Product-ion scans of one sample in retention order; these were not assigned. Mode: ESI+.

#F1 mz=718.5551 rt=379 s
<pre>
81.0740/10,
99.1145/11,
109.1033/9,
239.2345/11,
265.2499/9,
282.2834/9,
313.2729/17,
577.5180/100,
578.5217/40,
579.5153/20
</pre>

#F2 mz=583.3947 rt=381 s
<pre>
196.0680/12,
239.1635/22,
240.1678/22,
267.1872/12,
270.1852/14,
286.1832/13,
385.2251/100,
437.3324/33,
438.3195/36,
583.3870/86
</pre>

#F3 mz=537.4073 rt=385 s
<pre>
111.0859/59,
191.1992/72,
225.0447/56,
247.2401/85,
258.1433/72,
260.1689/64,
275.2529/82,
277.2020/67,
369.2074/56,
535.3843/100
</pre>

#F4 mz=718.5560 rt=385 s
<pre>
125.1335/5,
177.1632/5,
239.2347/15,
265.2530/17,
331.9744/5,
339.3068/7,
575.5013/14,
577.5186/100,
578.5220/26,
579.5298/10
</pre>

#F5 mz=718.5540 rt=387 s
<pre>
85.0934/9,
137.1288/8,
165.1704/9,
265.2494/10,
282.2812/19,
308.2867/11,
339.2885/13,
575.5017/22,
577.5219/100,
578.5224/51
</pre>

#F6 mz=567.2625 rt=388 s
<pre>
95.0827/6,
214.1462/6,
266.0053/6,
294.0609/100,
311.2878/6,
351.2448/7,
368.3580/11,
369.3542/6,
504.4184/6,
529.5014/6
</pre>

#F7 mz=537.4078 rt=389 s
<pre>
171.1408/56,
175.0820/53,
233.1668/69,
327.2179/56,
369.1997/100,
370.2114/81,
496.2962/97,
515.2104/56,
535.3978/83
</pre>

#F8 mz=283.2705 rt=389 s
<pre>
93.0673/33,
95.0873/21,
97.0627/35,
153.1234/26,
163.1486/22,
168.1358/26,
175.0565/29,
186.0542/100,
188.0654/53,
216.1043/24
</pre>

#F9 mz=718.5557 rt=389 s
<pre>
239.2389/13,
265.2558/18,
308.3031/9,
313.2807/12,
339.2931/9,
575.5159/16,
576.5028/9,
576.5914/14,
577.5175/100,
578.5196/71
</pre>

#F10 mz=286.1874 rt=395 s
<pre>
146.0542/31,
175.0622/77,
176.0749/13,
186.0574/100,
187.0687/17,
188.0730/26,
192.0641/14,
200.0627/16,
202.0815/40,
284.2934/56
</pre>

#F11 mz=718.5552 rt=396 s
<pre>
149.1339/12,
265.2464/12,
282.2761/11,
311.2580/13,
313.2769/13,
339.2887/21,
575.5028/17,
577.5225/100,
578.5195/48,
579.5230/17
</pre>

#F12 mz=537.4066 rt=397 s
<pre>
145.0162/66,
265.1540/60,
286.1878/100,
315.2252/55,
327.1153/49,
329.2398/62,
369.2083/58,
371.1699/40,
522.3983/66
</pre>

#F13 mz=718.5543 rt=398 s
<pre>
121.1028/11,
239.2399/27,
265.2474/24,
308.2930/23,
309.3010/10,
313.2741/12,
575.5034/20,
576.5112/16,
577.5186/100,
578.5228/33
</pre>

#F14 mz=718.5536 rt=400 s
<pre>
81.0681/9,
265.2537/26,
266.2505/9,
280.2561/10,
282.2763/9,
339.2851/13,
575.4991/35,
576.5077/36,
577.5123/100,
578.5258/43
</pre>

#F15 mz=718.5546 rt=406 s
<pre>
99.0827/12,
219.1963/12,
239.2320/20,
265.2527/20,
313.2775/12,
575.5046/44,
576.5052/30,
577.5180/100,
578.5172/40,
579.5211/13
</pre>

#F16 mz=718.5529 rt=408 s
<pre>
121.1026/12,
221.2174/11,
265.2483/15,
282.2843/13,
339.2804/13,
575.4969/37,
576.5099/15,
577.5219/100,
578.5304/18,
579.5230/21
</pre>

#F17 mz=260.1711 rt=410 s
<pre>
95.0824/8,
146.0612/19,
147.0658/51,
160.0777/8,
174.0461/7,
175.0642/100,
186.0570/9,
188.0725/28,
248.1844/10,
258.1367/9
</pre>

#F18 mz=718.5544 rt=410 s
<pre>
95.0886/12,
282.2736/13,
308.2949/17,
311.2643/14,
313.2750/16,
575.5016/26,
576.5026/20,
577.5169/100,
578.5276/34,
579.5187/13
</pre>

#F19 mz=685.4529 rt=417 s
<pre>
107.9642/12,
288.1852/14,
417.0979/9,
431.1115/11,
495.0567/12,
545.4586/9,
627.1729/11,
643.2868/100,
644.2947/40,
670.2339/9
</pre>

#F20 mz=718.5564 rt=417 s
<pre>
97.1014/20,
109.1023/12,
240.2368/10,
265.2435/14,
282.2748/16,
383.0754/10,
575.5015/60,
576.5038/22,
577.5118/100,
578.5211/42
</pre>

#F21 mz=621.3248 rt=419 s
<pre>
215.1443/19,
223.0509/100,
224.0545/16,
271.2040/15,
279.1148/47,
297.1179/13,
335.1752/34,
453.1188/37,
509.1833/50,
510.1852/21
</pre>

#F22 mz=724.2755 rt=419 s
<pre>
399.0697/8,
417.1079/8,
622.3464/8,
627.1768/10,
667.1940/19,
683.2297/100,
684.2376/19,
685.2319/42,
686.2172/10,
721.3467/10
</pre>

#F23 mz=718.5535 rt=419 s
<pre>
95.0860/18,
110.1006/13,
239.2333/14,
280.2631/18,
308.2942/35,
521.9458/15,
575.5061/51,
576.5038/37,
577.5203/100,
578.5249/36
</pre>

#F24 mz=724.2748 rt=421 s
<pre>
241.1944/7,
333.0318/6,
399.0722/7,
415.1147/9,
627.1657/6,
667.2014/21,
683.2319/100,
684.2360/36,
685.2305/40,
686.2326/12
</pre>

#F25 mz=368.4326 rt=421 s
<pre>
188.0746/40,
269.2690/64,
284.2930/100,
299.1513/51,
339.1430/45
</pre>

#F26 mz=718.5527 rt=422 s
<pre>
109.0998/17,
163.1409/18,
247.2422/20,
265.2575/17,
308.2857/10,
339.2863/25,
575.5027/82,
576.5065/28,
577.5192/100,
578.5259/40
</pre>

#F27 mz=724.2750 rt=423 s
<pre>
359.0527/12,
361.0458/19,
399.0808/14,
667.1946/22,
669.1817/21,
683.2298/100,
684.2317/48,
685.2306/35,
685.4160/22,
686.2360/42
</pre>

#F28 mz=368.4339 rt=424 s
<pre>
155.0693/57,
268.2751/47,
284.3023/100,
302.9207/53,
322.2096/40,
366.3185/47
</pre>

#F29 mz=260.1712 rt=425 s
<pre>
146.0582/20,
147.0675/14,
148.0644/9,
173.0798/7,
174.0525/9,
175.0634/100,
178.0878/7,
186.0559/31,
188.0708/15,
189.0670/8
</pre>

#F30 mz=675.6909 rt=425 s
<pre>
125.0969/11,
251.2350/10,
254.2425/15,
288.1944/11,
301.3136/12,
303.3037/21,
321.3109/56,
322.3354/10,
338.3377/100,
339.3442/16
</pre>

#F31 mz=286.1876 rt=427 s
<pre>
130.0647/10,
146.0649/20,
147.0735/13,
159.0658/12,
172.0761/10,
175.0623/94,
186.0567/100,
187.0598/14,
188.0722/27,
198.0901/17
</pre>

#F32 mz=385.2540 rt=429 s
<pre>
84.9817/4,
102.0124/11,
118.9749/15,
160.9946/45,
161.9965/5,
231.0954/5,
273.1215/100,
274.1226/17,
275.1241/4,
383.2809/5
</pre>

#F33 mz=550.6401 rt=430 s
<pre>
226.9513/5,
294.1782/8,
298.1928/8,
298.3435/14,
299.3466/13,
300.3428/8,
309.2893/6,
411.3736/6,
538.5890/6,
550.6333/100
</pre>

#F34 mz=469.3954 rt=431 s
<pre>
172.1142/100,
188.1357/33,
195.0875/30,
266.0884/30,
270.2480/35,
391.3029/28,
466.3300/48
</pre>

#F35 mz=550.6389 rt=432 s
<pre>
95.0888/53,
146.0693/48,
298.3397/100,
299.3575/52,
310.0968/40,
351.1371/45,
405.8721/57,
424.3629/43,
547.3412/45,
547.4855/42
</pre>

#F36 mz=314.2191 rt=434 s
<pre>
175.0640/63,
176.0705/67,
188.0696/100,
189.0683/50,
199.1412/28,
202.0841/30,
241.1073/27,
268.2601/33,
312.1959/35,
312.3232/71
</pre>

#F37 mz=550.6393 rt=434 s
<pre>
155.9442/17,
165.1004/19,
259.1477/22,
296.3315/20,
298.3529/100,
302.1793/20,
321.1708/20,
548.3958/20
</pre>

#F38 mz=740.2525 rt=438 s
<pre>
120.9707/16,
164.0069/38,
347.0289/19,
353.1346/18,
375.0130/22,
415.0617/32,
449.0901/21,
699.2071/100,
700.2003/22,
701.2119/36
</pre>

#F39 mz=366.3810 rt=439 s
<pre>
144.1421/2,
284.2932/100,
285.2947/24,
286.2956/3
</pre>

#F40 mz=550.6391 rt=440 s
<pre>
267.1704/54,
284.2924/38,
290.0058/46,
291.0813/43,
296.3243/100,
298.3470/76,
312.2213/35,
380.1619/37,
481.2566/40,
547.3748/46
</pre>

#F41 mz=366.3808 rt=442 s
<pre>
122.1007/18,
129.1072/15,
166.9812/10,
167.1789/14,
261.0701/11,
284.2940/100,
284.7123/14,
285.2984/24,
326.1704/12,
363.1823/11
</pre>

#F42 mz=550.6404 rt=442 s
<pre>
239.2406/49,
270.2112/49,
284.1856/51,
296.3249/58,
298.3452/100,
299.3498/53,
379.1692/36,
548.3605/29,
548.6840/45
</pre>

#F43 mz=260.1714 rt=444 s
<pre>
146.0607/33,
147.0664/67,
175.0631/100,
176.0714/42,
183.0736/9,
188.0732/9,
190.0902/12,
202.0840/8,
202.2018/9,
258.1516/26
</pre>

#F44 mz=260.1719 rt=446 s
<pre>
120.0524/5,
146.0606/5,
147.0643/16,
148.0745/5,
175.0638/100,
176.0659/18,
184.0747/4,
186.0561/9,
188.0707/15,
189.0731/12
</pre>

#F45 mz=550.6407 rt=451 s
<pre>
271.1663/15,
276.1534/12,
279.1590/15,
281.1753/10,
286.1703/8,
287.0841/13,
298.3552/19,
365.2391/9,
383.1772/10,
550.6342/100
</pre>

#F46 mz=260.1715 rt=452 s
<pre>
93.0620/7,
117.0558/7,
146.0618/60,
147.0714/33,
175.0654/100,
176.0642/11,
186.0575/14,
188.0702/38,
240.0806/8,
258.1637/7
</pre>

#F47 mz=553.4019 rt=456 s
<pre>
191.8448/9,
263.2047/12,
268.1744/13,
298.3388/8,
299.3598/18,
313.1823/100,
314.1908/17,
379.1849/9,
550.6263/61,
551.6342/48
</pre>

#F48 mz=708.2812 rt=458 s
<pre>
315.0582/6,
317.0413/8,
333.0656/12,
383.0847/11,
651.2086/16,
667.2426/100,
668.2463/35,
669.2390/47,
670.2371/11,
671.2200/8
</pre>

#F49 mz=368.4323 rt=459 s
<pre>
152.0468/7,
249.1426/5,
284.2960/14,
320.1357/7,
368.4308/100
</pre>

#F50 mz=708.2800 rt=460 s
<pre>
299.0288/12,
317.0440/9,
333.0645/9,
383.0887/12,
611.1842/11,
651.2162/29,
667.2460/100,
668.2471/44,
669.2427/57,
670.2383/17
</pre>

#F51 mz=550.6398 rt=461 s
<pre>
140.9633/7,
268.1731/25,
286.1844/17,
288.2007/20,
292.0867/9,
296.2078/7,
298.3554/12,
331.1893/7,
547.3677/13,
550.6370/100
</pre>

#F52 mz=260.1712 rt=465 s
<pre>
146.0608/12,
147.0669/37,
148.0755/17,
159.0682/21,
175.0621/100,
176.0664/20,
186.0555/14,
188.0694/19,
189.0743/10,
191.0570/10
</pre>

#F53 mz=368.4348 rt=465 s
<pre>
284.3003/90,
285.3022/70,
365.1868/100,
366.3502/97
</pre>

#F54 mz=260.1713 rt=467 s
<pre>
130.0567/9,
147.0680/18,
148.0813/8,
159.0656/8,
161.0381/8,
175.0649/100,
176.0646/13,
188.0696/18,
189.0711/11,
258.1518/20
</pre>

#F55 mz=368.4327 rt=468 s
<pre>
140.0692/88,
232.9712/73,
249.1685/100,
285.3129/59,
350.2159/78,
365.2963/49,
366.3737/32
</pre>

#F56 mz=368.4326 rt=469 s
<pre>
108.0829/37,
239.2190/21,
258.1414/23,
284.2858/100,
285.3020/38,
288.2269/28,
306.1678/22
</pre>

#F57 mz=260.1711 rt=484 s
<pre>
146.0570/14,
147.0696/18,
159.0827/8,
175.0622/100,
176.0672/9,
186.0570/21,
188.0688/20,
204.1099/7,
230.1024/7,
258.1503/12
</pre>

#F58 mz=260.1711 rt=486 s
<pre>
105.0313/5,
132.0423/4,
146.0650/12,
147.0640/14,
175.0641/100,
176.0708/11,
186.0633/9,
188.0685/6,
190.7855/4,
258.1455/22
</pre>

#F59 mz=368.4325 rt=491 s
<pre>
268.2661/100,
284.3074/36,
288.2183/67,
292.1704/50,
349.8727/60
</pre>

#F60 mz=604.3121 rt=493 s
<pre>
225.0065/17,
281.1689/10,
329.0659/16,
443.6551/11,
477.1645/11,
563.2729/100,
564.2772/50,
565.2725/24,
566.2743/9,
594.2421/9
</pre>

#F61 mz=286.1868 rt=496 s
<pre>
130.0647/12,
146.0615/12,
159.0679/10,
174.0549/25,
175.0627/100,
184.0689/16,
186.0544/87,
187.0522/16,
188.0681/21,
200.0651/12
</pre>

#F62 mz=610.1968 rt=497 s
<pre>
221.0884/23,
225.0417/15,
239.0966/44,
266.9964/23,
285.0136/24,
299.0574/32,
300.0630/15,
301.0610/15,
355.0702/100,
400.9875/26
</pre>

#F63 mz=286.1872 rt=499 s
<pre>
146.0585/20,
162.0463/10,
175.0626/92,
186.0546/100,
187.0530/10,
188.0688/43,
189.0721/9,
200.0805/12,
202.0823/8,
240.1380/8
</pre>

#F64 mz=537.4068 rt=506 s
<pre>
228.9619/89,
265.9629/73,
286.1693/65,
288.2064/70,
300.1984/68,
340.3283/62,
488.4272/100,
504.8177/65,
534.4832/97,
535.3677/65
</pre>

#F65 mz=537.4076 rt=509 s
<pre>
91.0007/57,
268.1815/43,
270.1788/57,
282.3074/34,
357.2175/41,
369.2012/100,
370.2110/36,
421.5043/34,
450.2831/43,
492.2944/43
</pre>

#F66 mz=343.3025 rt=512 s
<pre>
180.0331/5,
183.1680/15,
240.2323/100,
241.2315/34,
341.2334/5
</pre>

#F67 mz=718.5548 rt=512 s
<pre>
83.0867/9,
95.0886/9,
265.2509/14,
282.2762/19,
313.2692/12,
575.5015/25,
576.5001/11,
577.5198/100,
578.5168/18,
579.5205/8
</pre>

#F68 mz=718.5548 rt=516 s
<pre>
111.1126/9,
237.2196/8,
239.2349/18,
265.2526/10,
339.2833/8,
575.5013/26,
576.5146/17,
577.5162/100,
578.5278/16,
579.5365/12
</pre>

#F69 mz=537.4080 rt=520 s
<pre>
163.0186/100,
216.9063/69,
265.8908/88,
369.2071/81,
370.2120/63,
405.1277/63
</pre>

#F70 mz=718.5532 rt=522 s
<pre>
123.1240/11,
177.1463/9,
195.1679/10,
239.2527/8,
327.3456/11,
339.2874/13,
576.4772/9,
577.5150/100,
578.5204/46,
579.5325/10
</pre>

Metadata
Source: Pseudomonas aeruginosa
MS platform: microTOF LC
Preparation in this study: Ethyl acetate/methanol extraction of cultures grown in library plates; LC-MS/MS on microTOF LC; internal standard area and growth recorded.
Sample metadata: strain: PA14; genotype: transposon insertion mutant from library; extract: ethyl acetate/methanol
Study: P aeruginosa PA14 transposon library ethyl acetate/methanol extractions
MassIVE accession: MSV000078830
